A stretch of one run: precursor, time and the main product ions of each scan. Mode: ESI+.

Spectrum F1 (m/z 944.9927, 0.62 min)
944.9880 [999]
175.0345 [232]

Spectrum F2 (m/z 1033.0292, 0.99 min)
944.9802 [158]
944.6498 [44]
943.9957 [999]
922.0162 [92]
572.5295 [72]
526.5060 [327]
435.4434 [72]
115.0342 [267]

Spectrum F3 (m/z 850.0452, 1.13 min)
810.0016 [147]
809.0045 [268]
808.0774 [215]
807.9960 [999]
796.0930 [138]
773.9702 [140]
724.3703 [128]
664.8453 [121]
561.1559 [125]
547.9036 [135]
529.1196 [125]
507.7743 [150]
288.0296 [162]
175.0319 [164]

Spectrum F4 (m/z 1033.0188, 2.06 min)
946.0103 [81]
945.0013 [132]
944.4443 [70]
943.9890 [999]
943.9111 [65]
943.6014 [67]
826.7491 [62]
572.5173 [62]
530.5930 [65]
528.4970 [95]
528.0044 [62]
527.0093 [91]
526.5035 [189]
115.0360 [143]

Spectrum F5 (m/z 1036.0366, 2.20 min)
945.9964 [69]
944.9976 [300]
944.1346 [69]
943.9915 [999]
922.0248 [180]
776.3832 [93]
629.3691 [69]
547.5145 [77]
527.0052 [103]
526.6805 [73]
526.5085 [328]
150.9751 [79]
115.0349 [346]
59.0503 [97]

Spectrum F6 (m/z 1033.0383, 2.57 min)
944.9918 [221]
944.0733 [98]
943.9916 [999]
922.0132 [78]
838.8885 [97]
600.9225 [77]
572.5272 [96]
547.0247 [104]
542.4684 [81]
527.1051 [93]
526.5057 [342]
263.9210 [77]
175.0294 [74]
115.0365 [73]

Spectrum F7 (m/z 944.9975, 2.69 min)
944.9882 [999]
855.3547 [273]
774.0255 [340]
762.9543 [299]
664.5173 [273]
654.2519 [288]
641.0480 [314]
588.8978 [283]
486.4694 [278]
435.5260 [278]
389.9117 [304]
388.4803 [278]
379.9856 [299]
115.0447 [340]

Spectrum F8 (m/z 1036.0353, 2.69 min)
945.1349 [244]
944.9949 [392]
943.9916 [999]
922.0964 [119]
696.9996 [123]
686.3499 [117]
548.0246 [131]
535.5178 [123]
528.0090 [140]
527.0205 [221]
526.5002 [371]
491.8950 [123]
115.0361 [694]
88.0997 [127]

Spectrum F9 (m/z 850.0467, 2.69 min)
821.8865 [117]
811.0034 [122]
808.9958 [144]
807.9961 [999]
761.8511 [124]
675.9889 [148]
665.1068 [126]
632.9101 [160]
579.3848 [117]
536.3462 [144]
503.5098 [126]
486.9781 [135]
345.9690 [129]
331.9703 [144]

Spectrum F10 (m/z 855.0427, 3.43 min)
637.0065 [235]
525.0896 [122]
466.5309 [132]
316.0009 [287]
314.9962 [999]
310.9838 [132]
309.9808 [124]
308.9870 [279]
295.0102 [118]
293.0107 [447]
273.0180 [118]
271.0314 [239]
178.8104 [118]
142.0325 [132]

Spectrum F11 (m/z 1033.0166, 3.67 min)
948.3096 [136]
944.9855 [277]
944.1376 [157]
943.9937 [999]
943.1621 [127]
922.0240 [191]
878.8453 [127]
878.0734 [129]
852.2589 [123]
527.0046 [129]
526.5087 [286]
491.1018 [123]
115.0532 [136]
115.0333 [229]

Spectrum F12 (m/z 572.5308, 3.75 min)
526.5112 [299]
483.3442 [120]
470.0070 [154]
441.5042 [118]
293.1434 [120]
289.0113 [192]
288.0213 [161]
287.0158 [843]
286.0225 [405]
285.0202 [999]
156.0097 [518]
149.0081 [132]
131.0013 [199]
115.9334 [136]

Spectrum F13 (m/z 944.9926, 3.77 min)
944.9971 [999]
938.0411 [383]
825.0357 [376]
800.8231 [356]
754.2599 [493]
742.8655 [411]
720.7850 [390]
638.9411 [438]
637.8611 [322]
609.9619 [465]
485.8954 [329]
478.0007 [356]
402.0161 [452]
175.0355 [568]

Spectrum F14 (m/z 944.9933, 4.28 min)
945.0021 [999]
814.0696 [538]
810.0984 [500]
709.1445 [547]
686.9547 [547]
682.9330 [509]
642.9020 [538]
575.0342 [557]
394.9250 [528]
292.0620 [769]
216.1028 [509]
187.0020 [653]
181.1013 [528]
172.0415 [787]

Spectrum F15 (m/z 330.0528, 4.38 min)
311.0762 [495]
307.0631 [325]
306.9958 [330]
306.0653 [370]
281.9788 [360]
214.0822 [529]
193.0413 [335]
161.0549 [390]
156.0770 [999]
154.0586 [430]
127.0527 [310]
108.0434 [734]
105.0255 [305]
93.0541 [310]

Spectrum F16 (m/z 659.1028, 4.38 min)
609.9371 [120]
457.2599 [139]
427.1039 [118]
385.0486 [199]
368.0410 [118]
351.1706 [128]
351.0868 [139]
351.0255 [233]
350.0392 [325]
349.0349 [999]
335.0816 [147]
333.0698 [126]
311.0826 [222]
300.1965 [143]

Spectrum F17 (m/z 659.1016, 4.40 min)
610.4774 [161]
510.9509 [121]
503.5144 [146]
498.0160 [121]
447.0054 [143]
368.0334 [141]
350.0397 [195]
349.0349 [999]
347.1311 [116]
334.0672 [166]
333.0602 [271]
156.0091 [119]
130.1003 [123]
129.1000 [132]

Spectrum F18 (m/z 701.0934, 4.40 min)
533.2983 [53]
513.2092 [69]
505.0099 [49]
441.0798 [54]
428.2263 [47]
387.0946 [48]
385.0432 [64]
357.0414 [53]
356.0455 [231]
355.0445 [999]
334.1326 [62]
333.0620 [598]
332.1334 [57]
99.0284 [54]

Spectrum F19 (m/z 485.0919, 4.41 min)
387.0398 [168]
386.0501 [234]
385.1024 [137]
385.0451 [582]
367.0340 [197]
355.0424 [171]
349.0250 [206]
330.0498 [126]
313.0762 [146]
312.0804 [269]
311.0806 [999]
285.2127 [123]
173.0771 [125]
156.0113 [249]

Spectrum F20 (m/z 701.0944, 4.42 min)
698.3438 [70]
545.0271 [67]
488.0492 [70]
454.0434 [70]
428.0864 [67]
380.8735 [64]
357.0450 [168]
356.0470 [205]
355.0427 [999]
334.0841 [62]
334.0585 [93]
333.0626 [543]
258.9742 [61]
203.0219 [64]

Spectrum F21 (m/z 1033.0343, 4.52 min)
999.9639 [70]
945.0027 [233]
943.9938 [999]
934.2358 [74]
887.8616 [71]
803.7961 [93]
791.4391 [89]
773.1965 [87]
601.1614 [73]
573.5192 [91]
572.5341 [110]
526.9991 [107]
526.5002 [394]
115.0357 [251]

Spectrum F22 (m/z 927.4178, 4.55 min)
925.0295 [113]
924.0123 [456]
923.0125 [999]
922.0091 [347]
894.0624 [102]
872.1167 [97]
872.0286 [86]
844.8008 [88]
841.6086 [110]
839.1594 [89]
811.2982 [96]
602.8052 [97]
416.4203 [119]
329.0287 [105]

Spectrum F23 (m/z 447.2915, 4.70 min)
447.2914 [999]
441.2119 [123]
353.1297 [123]
298.9718 [135]
253.0012 [132]
248.1834 [141]
217.0741 [159]
181.9959 [141]
179.9901 [168]
169.0146 [130]
160.0273 [126]
149.0081 [132]
130.9985 [207]
123.1133 [132]

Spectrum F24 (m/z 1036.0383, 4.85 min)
945.9769 [115]
944.9991 [326]
943.9914 [999]
907.8046 [80]
778.4684 [86]
700.6107 [83]
643.1039 [80]
582.3704 [86]
526.5049 [393]
515.9605 [76]
414.2733 [79]
150.0145 [93]
132.9914 [77]
115.0369 [191]

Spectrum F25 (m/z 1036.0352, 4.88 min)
945.0007 [192]
943.9922 [999]
866.8360 [100]
803.3572 [96]
752.9345 [115]
734.7612 [111]
548.5187 [106]
527.0150 [103]
526.5065 [277]
399.0128 [96]
223.0517 [111]
135.0003 [103]
115.0340 [334]
114.1447 [110]

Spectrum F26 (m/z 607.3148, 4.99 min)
280.1952 [42]
279.1927 [261]
278.1882 [999]
277.7734 [40]
234.1343 [78]
233.1297 [228]
221.1405 [57]
220.1012 [46]
204.0911 [43]
202.0713 [40]
160.9994 [44]
117.0663 [62]
105.0703 [75]
91.0554 [90]

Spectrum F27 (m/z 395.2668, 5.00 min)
286.0593 [120]
279.1883 [106]
241.0479 [102]
233.9589 [99]
231.0912 [156]
217.0681 [104]
169.0067 [165]
140.0776 [118]
137.0404 [124]
119.0881 [210]
118.0860 [999]
111.9969 [199]
98.9770 [106]
95.0882 [154]

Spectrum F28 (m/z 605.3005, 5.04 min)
474.9848 [119]
430.4259 [122]
421.0820 [126]
397.4810 [113]
336.9182 [130]
303.9869 [111]
280.1924 [102]
279.1879 [124]
278.1899 [999]
245.0956 [109]
202.0148 [102]
166.0863 [128]
149.8634 [119]
105.0683 [143]

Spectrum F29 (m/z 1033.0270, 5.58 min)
944.9960 [214]
943.9954 [999]
739.6559 [69]
659.3774 [73]
572.5293 [69]
530.4880 [74]
528.4935 [92]
527.0126 [69]
526.5016 [360]
199.1095 [76]
191.0826 [69]
116.0405 [92]
115.0363 [106]
107.0356 [74]

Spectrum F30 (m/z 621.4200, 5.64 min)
621.4165 [999]
558.0054 [88]
540.0274 [85]
526.5073 [144]
491.1723 [83]
415.9699 [99]
379.0368 [86]
344.8939 [92]
307.9684 [91]
278.9493 [91]
262.1703 [102]
243.9392 [81]
155.0670 [81]
133.0876 [88]

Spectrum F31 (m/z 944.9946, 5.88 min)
944.9888 [987]
800.3781 [735]
756.8440 [654]
704.5984 [689]
699.9888 [574]
665.0348 [574]
613.9842 [677]
439.5302 [562]
425.0849 [689]
415.9535 [574]
398.9724 [769]
206.9752 [666]
153.0117 [620]
135.0047 [999]

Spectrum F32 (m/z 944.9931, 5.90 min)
944.9893 [999]
874.0605 [322]
853.1295 [322]
749.1038 [276]
712.2283 [322]
682.8962 [322]
676.6972 [350]
601.0833 [345]
513.0109 [322]
502.0745 [345]
409.1059 [322]
382.4425 [345]
313.2235 [270]
180.1420 [373]

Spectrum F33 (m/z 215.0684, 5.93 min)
212.1086 [999]
204.0599 [276]
200.9087 [340]
196.1082 [267]
192.0372 [407]
190.0589 [238]
187.1242 [204]
185.1146 [291]
184.1111 [402]
172.1040 [189]
168.0777 [281]
162.1239 [286]
133.9306 [238]
118.0621 [199]

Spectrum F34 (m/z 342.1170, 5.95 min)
342.1146 [323]
333.1077 [173]
328.0993 [379]
324.0497 [83]
319.0936 [141]
316.0849 [192]
314.0859 [374]
298.0768 [96]
290.0645 [80]
276.0894 [150]
269.0991 [272]
268.1363 [78]
268.0958 [999]
212.1066 [98]

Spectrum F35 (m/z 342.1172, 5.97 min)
342.1169 [160]
334.0946 [99]
333.1092 [70]
328.1024 [114]
319.0988 [77]
316.0845 [65]
314.0847 [221]
286.1018 [69]
276.0915 [63]
270.1010 [79]
269.0997 [313]
268.0959 [999]
258.0783 [72]
212.1040 [67]

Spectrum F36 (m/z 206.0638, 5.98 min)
186.1196 [365]
185.1155 [481]
184.1128 [999]
180.0862 [401]
172.1146 [598]
169.1000 [372]
166.0941 [474]
155.1711 [306]
148.0851 [401]
144.0011 [284]
132.0806 [321]
131.0022 [423]
100.9088 [219]
98.9732 [532]

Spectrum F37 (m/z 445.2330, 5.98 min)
416.1034 [257]
398.0856 [170]
388.1112 [156]
342.1121 [145]
336.1170 [185]
286.1059 [145]
276.0883 [205]
269.0967 [398]
268.0945 [999]
220.0454 [119]
216.1380 [128]
178.0910 [119]
137.0475 [125]
85.1030 [158]

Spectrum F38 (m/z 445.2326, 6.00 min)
416.1049 [153]
408.0679 [121]
393.1099 [102]
389.1038 [98]
387.2513 [102]
333.1451 [109]
294.1058 [142]
276.0884 [205]
270.0962 [116]
269.0997 [321]
268.0946 [999]
149.0081 [99]
133.8455 [101]
128.1059 [116]

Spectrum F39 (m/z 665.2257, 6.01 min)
608.3528 [52]
499.1260 [57]
489.6758 [53]
481.9423 [53]
416.0919 [55]
355.4099 [56]
353.0959 [208]
352.0930 [999]
351.9742 [56]
342.1224 [59]
337.1213 [66]
336.1179 [150]
270.0145 [54]
235.2470 [52]

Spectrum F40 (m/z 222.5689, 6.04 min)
212.1073 [357]
190.2207 [285]
186.1113 [305]
185.1103 [487]
184.1090 [999]
179.0589 [571]
176.1411 [396]
150.0387 [305]
149.0081 [350]
130.9998 [700]
113.0175 [305]
112.9837 [337]
101.0545 [383]
92.0559 [305]

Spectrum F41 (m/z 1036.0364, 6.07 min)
964.8058 [117]
944.9963 [269]
944.1824 [110]
943.9916 [999]
943.7245 [124]
913.9659 [131]
863.1114 [119]
821.4598 [106]
656.8432 [124]
572.9102 [138]
526.5029 [455]
250.1698 [131]
223.1140 [179]
115.0342 [241]

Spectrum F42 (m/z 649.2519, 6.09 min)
581.0180 [59]
513.9753 [57]
510.2818 [54]
501.9724 [66]
368.8464 [51]
338.2269 [65]
338.1329 [93]
337.2301 [150]
337.1244 [297]
336.1193 [999]
320.0615 [77]
244.1133 [69]
209.1116 [50]
172.0336 [50]

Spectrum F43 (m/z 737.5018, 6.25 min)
737.4999 [999]
561.1421 [79]
472.9594 [76]
448.9621 [110]
343.0432 [100]
332.1769 [79]
239.9967 [75]
213.1206 [78]
202.9965 [97]
191.1265 [85]
178.0325 [83]
169.0186 [92]
129.1023 [103]
115.0362 [94]

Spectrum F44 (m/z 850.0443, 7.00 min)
808.9871 [159]
808.4856 [96]
807.9943 [999]
675.9781 [96]
648.9589 [117]
552.5162 [98]
551.0067 [94]
534.2302 [92]
453.0694 [92]
373.2380 [88]
340.9914 [105]
338.2401 [88]
267.0172 [149]
133.9834 [130]

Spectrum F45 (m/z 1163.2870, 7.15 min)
1021.0317 [183]
1013.3411 [86]
1001.9511 [92]
921.9965 [151]
765.8180 [95]
528.8683 [92]
467.2397 [93]
333.1449 [90]
309.0998 [95]
266.2222 [92]
244.2971 [115]
243.2856 [129]
242.2807 [999]
128.8630 [120]

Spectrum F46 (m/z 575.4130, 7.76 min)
575.4127 [999]
526.5256 [152]
386.0822 [127]
376.9112 [127]
375.2265 [137]
361.0535 [144]
329.9379 [127]
299.9280 [157]
221.9721 [164]
197.1116 [142]
188.0018 [137]
164.9227 [147]
135.0025 [166]
131.0020 [129]

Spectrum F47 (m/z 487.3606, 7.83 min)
487.3593 [999]
485.3565 [85]
413.1812 [93]
392.8339 [85]
343.2310 [88]
338.9428 [92]
267.0435 [90]
246.9884 [81]
240.9955 [100]
222.8823 [95]
199.1712 [85]
197.1117 [90]
184.9497 [83]
142.0207 [88]

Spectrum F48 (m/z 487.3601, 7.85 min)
487.3583 [999]
485.1507 [144]
405.2031 [113]
383.1544 [94]
362.9258 [114]
352.9929 [122]
343.1978 [80]
323.0450 [87]
320.1645 [104]
301.1342 [109]
296.0469 [69]
269.9099 [87]
212.9958 [89]
111.0795 [71]

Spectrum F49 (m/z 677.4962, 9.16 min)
664.4581 [487]
663.4529 [999]
607.3948 [350]
534.8560 [165]
504.6662 [158]
423.0180 [144]
420.9476 [153]
347.2721 [146]
338.8844 [181]
275.9957 [171]
233.1790 [171]
206.1326 [178]
186.1249 [149]
186.0083 [158]

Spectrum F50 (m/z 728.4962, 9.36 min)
728.4900 [51]
696.4221 [29]
693.2780 [29]
688.4378 [64]
688.2518 [33]
687.4406 [139]
686.4380 [423]
685.4350 [999]
593.1262 [40]
548.6481 [29]
233.1811 [31]
186.1193 [37]
175.1358 [32]
117.0885 [32]

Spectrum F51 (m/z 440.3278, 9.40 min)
438.5021 [999]
438.2933 [582]
411.2194 [582]
357.1411 [611]
356.3096 [543]
333.2754 [543]
313.1882 [485]
301.1168 [776]
244.8590 [543]
174.9030 [582]
162.9931 [553]
151.1437 [562]
129.0683 [805]
123.1154 [466]

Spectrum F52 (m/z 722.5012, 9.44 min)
686.4379 [143]
685.5035 [69]
685.4357 [999]
685.1678 [59]
664.4846 [70]
663.4488 [60]
607.3885 [91]
578.5139 [59]
552.5150 [58]
551.5154 [107]
378.0425 [60]
313.1946 [57]
215.1567 [66]
96.0910 [71]

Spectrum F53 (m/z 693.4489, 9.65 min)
693.4506 [999]
691.4670 [142]
549.4803 [158]
495.2732 [137]
437.2099 [144]
397.1200 [108]
392.3253 [116]
385.0123 [110]
251.9017 [123]
197.1003 [126]
171.1079 [139]
125.0973 [105]
111.1170 [111]
86.0942 [116]

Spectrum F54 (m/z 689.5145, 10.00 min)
689.5161 [999]
686.4315 [362]
685.4344 [194]
649.9116 [125]
475.2880 [131]
357.1394 [125]
234.1079 [131]
193.0965 [155]
184.8820 [138]
181.0717 [125]
177.0735 [136]
157.0910 [149]
87.0438 [172]
82.9473 [138]

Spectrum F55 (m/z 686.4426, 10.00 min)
686.4421 [999]
684.3619 [272]
667.5485 [272]
547.4773 [245]
485.0805 [260]
423.8972 [249]
390.9566 [245]
209.0137 [245]
205.1133 [249]
203.1294 [253]
186.1221 [307]
175.1372 [319]
89.0613 [276]
54.0848 [264]

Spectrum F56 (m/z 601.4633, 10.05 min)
601.4615 [999]
598.8922 [146]
375.0302 [122]
357.1545 [135]
342.7781 [188]
327.1130 [120]
270.8545 [133]
252.8904 [131]
148.9303 [122]
134.0157 [116]
133.0853 [116]
130.0731 [114]
118.0988 [162]
87.0468 [131]

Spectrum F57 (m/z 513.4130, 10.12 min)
513.4127 [999]
511.5128 [72]
470.3258 [66]
458.3660 [63]
436.0574 [78]
377.1081 [70]
318.7823 [94]
289.1306 [67]
283.2566 [70]
276.9310 [76]
268.2663 [73]
191.9051 [71]
177.0683 [80]
175.0294 [67]

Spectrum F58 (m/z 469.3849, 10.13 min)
469.3853 [999]
466.3979 [99]
426.3772 [92]
351.1316 [97]
311.0896 [97]
257.1699 [90]
242.9591 [102]
210.0468 [93]
205.0152 [107]
199.1235 [93]
198.9664 [111]
181.1012 [86]
162.0505 [120]
158.9603 [92]

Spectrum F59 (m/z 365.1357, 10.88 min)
325.3683 [701]
312.3379 [656]
279.1521 [537]
267.1184 [939]
259.1440 [984]
226.2517 [999]
185.8822 [626]
185.1743 [731]
184.8892 [775]
183.2021 [954]
163.0746 [581]
160.0375 [775]
145.1197 [492]
117.0126 [835]

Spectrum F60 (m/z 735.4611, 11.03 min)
735.4552 [999]
733.4885 [130]
565.5159 [140]
565.0244 [159]
487.0836 [133]
467.2097 [156]
414.9733 [175]
364.2146 [156]
317.8850 [128]
258.1591 [194]
243.9362 [168]
233.1873 [144]
226.9521 [241]
87.0449 [135]

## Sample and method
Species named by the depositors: Homo sapiens
Mass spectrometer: maXis
Preparation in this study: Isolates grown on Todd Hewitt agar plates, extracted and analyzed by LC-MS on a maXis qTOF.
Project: CF Strains Todd Hewitt Agar
Tags: Cystic fibrosis, bacterial isolates
